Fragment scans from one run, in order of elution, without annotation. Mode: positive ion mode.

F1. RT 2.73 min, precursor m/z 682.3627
[525.1792, 2];[531.2745, 4];[581.2427, 8];[589.3260, 2];[637.3055, 17];
[675.2614, 11];[680.1789, 1];[682.3627, 100]

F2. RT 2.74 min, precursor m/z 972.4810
[581.2418, 10];[637.3048, 100];[638.3090, 13];[654.3317, 26];[655.3335, 4];
[682.3625, 13];[972.4812, 4]

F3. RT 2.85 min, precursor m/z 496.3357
[70.0733, 6];[124.9978, 64];[133.0877, 15];[151.1011, 12];[184.0740, 54];
[257.2473, 21];[265.2576, 16];[282.2797, 100];[331.2897, 36];[347.3135, 18];
[496.3378, 81]

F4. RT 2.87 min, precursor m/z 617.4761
[245.2261, 11];[263.1276, 6];[263.2364, 19];[281.2475, 32];[299.2587, 47];
[307.1146, 4];[317.2683, 41];[337.2332, 7];[397.2027, 9];[411.1790, 5];
[508.3725, 4];[531.2750, 100];[553.2588, 33];[561.4865, 6];[562.4893, 5];
[569.2236, 6];[576.3302, 32];[579.4969, 16];[597.3144, 3];[597.4493, 29];
[597.5043, 16];[614.4404, 6];[614.5358, 9];[617.4751, 63]

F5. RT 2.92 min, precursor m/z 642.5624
[245.2247, 10];[261.2198, 5];[263.2351, 17];[279.2307, 35];[281.2468, 26];
[297.2425, 23];[299.2568, 37];[315.2509, 17];[317.2682, 22];[391.3546, 7];
[405.3697, 14];[419.3762, 10];[433.1529, 5];[531.4733, 6];[541.4661, 6];
[553.2508, 6];[557.4501, 12];[559.3877, 5];[559.4700, 24];[575.3207, 7];
[575.4672, 38];[577.4808, 53];[579.5049, 6];[595.4915, 42];[612.3546, 5];
[612.4319, 28];[612.5158, 20];[642.5630, 100]

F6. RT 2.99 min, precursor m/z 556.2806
[159.0802, 12];[184.0732, 12];[223.0634, 8];[225.0603, 7];[285.0092, 3];
[287.0068, 3];[294.3150, 3];[299.0617, 5];[301.0602, 5];[355.0697, 6];
[356.0696, 5];[357.0681, 18];[371.1006, 11];[372.1014, 8];[373.0985, 32];
[379.2825, 9];[466.3297, 17];[483.1910, 3];[520.3715, 7];[521.4185, 3];
[538.3852, 100];[539.2546, 43]

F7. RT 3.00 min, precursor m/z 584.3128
[159.0801, 21];[175.0142, 4];[223.0637, 9];[225.0591, 7];[231.0765, 4];
[285.0082, 4];[287.0092, 4];[299.0624, 9];[301.0591, 7];[355.0682, 10];
[356.0682, 7];[357.0685, 25];[371.1001, 17];[372.1018, 11];[373.0984, 50];
[375.0762, 7];[379.2824, 4];[417.1246, 5];[466.3281, 8];[483.1918, 9];
[520.3695, 5];[538.3841, 58];[539.1499, 6];[539.2534, 100];[556.1710, 12];
[556.2713, 10];[556.4374, 7];[584.3094, 28]

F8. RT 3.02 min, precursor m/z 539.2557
[59.0619, 5];[131.0924, 18];[133.0827, 5];[133.0965, 8];[159.0798, 14];
[184.0712, 34];[496.3376, 100];[496.4164, 24];[539.2492, 58]

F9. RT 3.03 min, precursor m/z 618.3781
[88.1129, 100];[151.0750, 8];[223.0625, 18];[245.2275, 17];[263.2363, 34];
[281.2460, 58];[285.0069, 9];[299.0596, 12];[299.2584, 80];[317.2677, 70];
[355.0692, 37];[371.0988, 67];[373.0808, 10];[397.1994, 8];[415.1287, 12];
[417.3697, 18];[417.3876, 6];[531.2736, 87];[539.3840, 13];[553.2598, 7];
[554.1749, 20];[554.2586, 82];[561.4862, 26];[579.4976, 48];[597.5070, 34];
[610.4298, 30];[614.5333, 17];[618.3730, 65]

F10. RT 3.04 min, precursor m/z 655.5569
[59.0628, 7];[299.2581, 5];[317.2693, 4];[339.2490, 8];[371.1022, 4];
[531.2772, 8];[554.2610, 9];[579.4940, 5];[582.2384, 5];[597.5138, 4];
[618.3684, 10];[618.4778, 5];[619.3779, 4];[619.4877, 100];[626.3497, 6];
[632.3797, 39];[638.3019, 20];[655.5562, 13]

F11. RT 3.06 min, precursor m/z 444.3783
[59.0624, 100];[149.0233, 6];[150.0876, 4];[163.1453, 5];[173.1339, 6];
[228.1959, 6];[236.1614, 12];[244.1904, 5];[250.1778, 25];[250.2021, 3];
[266.1704, 10];[362.3048, 7];[371.1009, 5];[406.2887, 4];[408.3102, 14];
[431.3831, 26];[444.3763, 20]

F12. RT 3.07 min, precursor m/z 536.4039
[119.0850, 14];[133.0647, 11];[235.1482, 3];[236.1641, 3];[250.1774, 6];
[263.1272, 12];[307.1150, 4];[397.1978, 10];[411.1789, 5];[431.3849, 8];
[444.3780, 6];[531.2742, 100];[536.4064, 9]

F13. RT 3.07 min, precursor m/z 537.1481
[133.0637, 4];[235.1469, 4];[243.1031, 4];[250.1799, 6];[263.1290, 11];
[397.1992, 9];[408.2975, 5];[408.3141, 3];[411.1796, 9];[431.3870, 8];
[444.3795, 11];[531.2738, 100];[531.3141, 4]

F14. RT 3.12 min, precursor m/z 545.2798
[229.0031, 3];[284.2949, 13];[367.2806, 100];[435.1697, 11];[473.3582, 10];
[473.4236, 3];[545.2817, 6]

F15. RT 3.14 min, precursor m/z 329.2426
[139.1107, 5];[211.1221, 24];[228.1968, 25];[283.2851, 21];[329.2453, 100]

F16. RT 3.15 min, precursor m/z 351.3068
[63.0460, 2];[99.0630, 2];[149.0606, 2];[175.1470, 2];[253.2603, 4];
[327.2907, 17];[328.0789, 2];[329.2418, 54];[351.3067, 100]

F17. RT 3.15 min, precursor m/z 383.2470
[253.2506, 21];[271.2622, 7];[323.2253, 5];[327.2878, 100];[329.2417, 27];
[341.2355, 31];[345.2985, 49];[351.3076, 61];[359.2449, 13];[362.2993, 3];
[362.3229, 7];[383.2519, 12]

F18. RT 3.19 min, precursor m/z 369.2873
[153.0684, 7];[215.0768, 9];[302.3032, 12];[327.0828, 8];[327.2560, 5];
[327.2869, 70];[341.2364, 41];[359.2455, 22];[369.2867, 100]

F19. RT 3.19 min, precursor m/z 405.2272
[152.0618, 4];[302.3069, 6];[321.3026, 5];[327.0721, 9];[327.1067, 5];
[327.2861, 68];[341.2372, 19];[359.2402, 9];[364.2405, 4];[369.2202, 5];
[369.2866, 100];[369.3119, 4];[383.2747, 12];[401.2982, 13]

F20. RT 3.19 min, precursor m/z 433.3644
[302.3045, 11];[323.2116, 4];[327.0862, 4];[327.2878, 70];[341.2361, 30];
[359.2464, 24];[364.2498, 11];[369.2216, 5];[369.2879, 100];[383.2780, 21];
[401.2935, 9];[405.2203, 8];[405.2930, 8];[405.3132, 8];[405.3315, 8];
[433.3649, 18]

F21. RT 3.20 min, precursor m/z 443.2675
[253.2447, 4];[302.3036, 14];[323.1748, 4];[323.2274, 18];[327.0820, 6];
[327.2222, 12];[327.2491, 4];[327.2891, 52];[341.2360, 95];[345.2303, 14];
[359.2471, 33];[363.2444, 5];[369.2891, 100];[373.2617, 3];[377.2582, 4];
[382.2639, 5];[383.2755, 35];[401.2542, 17];[401.2877, 16];[405.2260, 6];
[405.2444, 3];[405.2956, 6];[405.3766, 9];[424.3002, 3];[433.3636, 31];
[443.2641, 25]

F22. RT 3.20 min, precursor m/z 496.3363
[104.1078, 4];[184.0724, 22];[323.2146, 4];[327.2195, 12];[327.2885, 33];
[340.1581, 6];[341.2352, 100];[345.2293, 17];[359.2442, 63];[364.2479, 5];
[369.2889, 67];[373.2863, 3];[377.2537, 3];[383.2425, 14];[383.2790, 25];
[384.2820, 4];[401.2530, 5];[401.2872, 26];[405.2300, 7];[416.2041, 4];
[424.3016, 4];[433.3638, 17];[443.1948, 7];[443.2632, 18];[443.3375, 30];
[496.3373, 38]

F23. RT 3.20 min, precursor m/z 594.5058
[184.0725, 47];[283.1776, 6];[327.2208, 23];[327.2874, 46];[341.2359, 90];
[345.2293, 16];[359.2466, 45];[369.2875, 84];[383.2491, 19];[383.2802, 56];
[384.2816, 7];[387.2744, 7];[401.2897, 29];[405.3799, 7];[424.3091, 7];
[433.3679, 15];[441.3338, 8];[443.2668, 21];[443.3018, 8];[443.3428, 28];
[477.3812, 6];[496.3400, 96];[523.4445, 8];[541.4526, 9];[541.4764, 12];
[559.4719, 100];[577.4836, 65];[594.5131, 11]

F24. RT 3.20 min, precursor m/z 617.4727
[184.0724, 21];[302.3061, 7];[327.2284, 13];[327.2870, 29];[337.2333, 6];
[341.2343, 57];[345.2296, 6];[359.2482, 22];[364.2579, 7];[369.2850, 45];
[383.2799, 43];[391.3511, 6];[401.2601, 9];[401.2917, 20];[405.2868, 9];
[405.3705, 21];[424.3104, 8];[433.3605, 19];[443.2623, 15];[443.3394, 24];
[496.3347, 56];[523.4501, 12];[541.4658, 8];[559.4711, 73];[577.4800, 58];
[594.3460, 7];[594.4885, 17];[617.4706, 100]

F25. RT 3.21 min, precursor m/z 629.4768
[339.2508, 11];[369.2887, 3];[496.3392, 6];[559.4705, 8];[577.4864, 6];
[617.4745, 11];[619.3361, 7];[619.4893, 100]

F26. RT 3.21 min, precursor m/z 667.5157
[339.2493, 11];[341.2324, 8];[359.2465, 5];[401.2914, 3];[496.3383, 6];
[559.4654, 8];[577.4822, 6];[594.4775, 3];[607.5006, 10];[617.1817, 4];
[617.4734, 14];[619.3325, 8];[619.4875, 100];[629.4043, 5];[629.4733, 7];
[667.5157, 27]

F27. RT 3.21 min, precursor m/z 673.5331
[327.2186, 8];[329.2425, 34];[339.2508, 9];[341.2366, 15];[345.2260, 3];
[359.2484, 9];[367.2825, 6];[383.2799, 4];[496.3389, 5];[559.4701, 7];
[577.4808, 5];[607.4935, 10];[617.4711, 11];[619.3310, 5];[619.4880, 100];
[629.3973, 4];[629.4792, 5];[667.5187, 36];[673.5302, 16]

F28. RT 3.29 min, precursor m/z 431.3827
[149.0227, 7];[236.1603, 9];[250.1774, 15];[266.1715, 4];[367.2808, 100];
[408.3087, 6];[431.3817, 11]

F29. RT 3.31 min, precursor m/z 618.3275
[219.1741, 4];[367.2809, 20];[384.1847, 4];[431.3811, 4];[436.3413, 3];
[559.4708, 9];[577.4766, 12];[602.3548, 100];[602.4809, 19];[618.3297, 42]

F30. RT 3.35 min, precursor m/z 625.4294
[219.1737, 100];[580.3730, 8];[597.3983, 79];[625.4312, 67]

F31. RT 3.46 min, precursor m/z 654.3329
[552.4006, 16];[581.2756, 5];[637.3159, 100];[654.3329, 22]

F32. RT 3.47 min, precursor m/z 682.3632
[353.1877, 3];[552.3969, 3];[581.2760, 9];[637.3236, 97];[654.3282, 8];
[654.3616, 4];[659.2928, 73];[677.2978, 4];[682.3625, 100]

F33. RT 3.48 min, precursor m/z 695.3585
[59.0628, 8];[581.2762, 7];[637.3227, 67];[654.3282, 4];[659.2928, 27];
[682.3642, 100];[695.3562, 84]

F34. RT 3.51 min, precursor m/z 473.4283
[88.1131, 4];[149.0226, 74];[167.0345, 21];[191.0700, 7];[209.0812, 11];
[279.1596, 17];[306.2748, 10];[391.2823, 90];[413.2646, 10];[436.3410, 100]

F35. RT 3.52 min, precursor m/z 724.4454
[88.1121, 7];[149.0220, 8];[167.0323, 4];[191.0681, 1];[209.0804, 3];
[279.1588, 6];[306.2770, 6];[391.2844, 38];[413.2678, 10];[436.3409, 41];
[473.3495, 7];[473.3793, 1];[473.4295, 3];[637.3207, 2];[664.2969, 1];
[724.4437, 100]

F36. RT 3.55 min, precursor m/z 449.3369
[59.0623, 63];[149.0240, 10];[151.0273, 4];[209.0810, 6];[279.1584, 7];
[301.1415, 5];[391.2826, 18];[393.2921, 5];[413.2643, 100];[429.2416, 5];
[449.3370, 6]

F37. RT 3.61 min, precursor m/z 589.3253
[59.0622, 27];[261.1100, 6];[279.0943, 5];[324.2088, 4];[324.2342, 29];
[324.3282, 3];[341.2348, 3];[383.3298, 100];[383.3925, 4];[589.3267, 46]

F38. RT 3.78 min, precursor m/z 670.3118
[280.1023, 5];[298.3077, 20];[341.3029, 20];[359.3116, 14];[380.1001, 3];
[381.2957, 100];[381.3296, 7];[541.1581, 15];[597.2231, 27];[653.2799, 88];
[653.3660, 15];[670.3088, 23]

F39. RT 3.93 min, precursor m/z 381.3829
[149.0255, 18];[173.1319, 6];[177.0430, 7];[191.0731, 12];[195.0194, 16];
[219.0336, 7];[219.0552, 54];[219.0901, 7];[237.0669, 29];[237.0984, 17];
[279.0947, 59];[279.1290, 8];[293.1754, 18];[293.1962, 5];[310.1865, 8];
[310.3081, 100];[319.0806, 12];[319.2108, 11];[319.2935, 8];[319.3180, 8];
[336.3238, 5];[381.3872, 61]

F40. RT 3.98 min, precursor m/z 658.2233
[355.0631, 3];[371.0972, 8];[538.4200, 59];[598.4226, 9];[656.2221, 100];
[658.2222, 30]

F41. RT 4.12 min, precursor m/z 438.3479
[149.0225, 11];[150.0262, 9];[151.0274, 5];[174.1477, 6];[239.1469, 5];
[297.2776, 16];[393.2895, 14];[421.3524, 4];[430.2429, 14];[430.3879, 100];
[438.3479, 24]

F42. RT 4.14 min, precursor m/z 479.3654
[88.1133, 100];[89.1164, 22];[153.0534, 3];[419.3477, 5]

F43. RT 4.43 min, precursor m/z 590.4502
[184.0734, 14];[200.2363, 5];[326.3409, 18];[383.3653, 7];[525.4698, 3];
[543.4722, 7];[561.4820, 23];[562.4198, 6];[563.4891, 3];[578.5083, 9];
[580.4334, 100];[590.4527, 47]

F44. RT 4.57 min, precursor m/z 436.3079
[147.1156, 6];[149.0226, 71];[167.0336, 13];[215.1382, 4];[223.0530, 3];
[279.1178, 4];[279.1619, 9];[305.3112, 13];[323.3200, 9];[335.1691, 4];
[339.2727, 4];[340.3485, 100];[391.2851, 30];[394.3033, 17];[417.1582, 47];
[419.1776, 4];[419.1971, 4];[436.3128, 22]

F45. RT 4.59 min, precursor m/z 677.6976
[184.0733, 23];[304.3076, 4];[321.3152, 5];[322.3182, 10];[323.3217, 5];
[338.3419, 50];[339.3455, 100];[340.3486, 54];[621.3090, 12];[673.5280, 86]

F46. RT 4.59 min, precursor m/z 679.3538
[59.0625, 17];[303.3058, 3];[304.3098, 4];[305.3116, 2];[321.3138, 4];
[322.3184, 8];[323.3211, 4];[338.3411, 36];[339.3454, 63];[340.3493, 35];
[621.3121, 3];[673.5277, 22];[677.6812, 51];[679.3639, 100]

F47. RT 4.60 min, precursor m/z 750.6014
[338.3416, 5];[339.3452, 10];[340.3499, 6];[413.2661, 100];[673.5259, 6];
[677.6813, 15];[679.3622, 65];[750.5990, 14]

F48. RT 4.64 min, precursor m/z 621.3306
[215.1423, 5];[223.0508, 18];[271.2040, 13];[279.1135, 18];[335.1758, 18];
[397.0588, 6];[433.1518, 8];[453.1208, 29];[509.1836, 100];[565.2454, 65];
[569.2401, 4];[619.3212, 3]

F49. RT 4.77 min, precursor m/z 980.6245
[621.3085, 3];[643.2909, 68];[679.3620, 100];[980.6243, 22]

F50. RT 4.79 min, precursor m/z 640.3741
[223.0516, 3];[454.1252, 3];[455.1279, 4];[509.1842, 5];[510.1880, 11];
[511.1910, 22];[566.2500, 5];[567.2534, 21];[621.3094, 4];[622.3129, 6];
[623.3138, 100]

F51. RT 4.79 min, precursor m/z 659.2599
[223.0514, 6];[224.0538, 5];[279.1129, 5];[280.1167, 5];[336.1806, 4];
[337.1829, 3];[454.1250, 10];[455.1276, 12];[509.1851, 4];[510.1867, 23];
[511.1890, 49];[566.2484, 6];[567.2517, 24];[623.3148, 100];[640.3366, 6];
[659.2640, 39]

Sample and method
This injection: run type: pooled QC
Study: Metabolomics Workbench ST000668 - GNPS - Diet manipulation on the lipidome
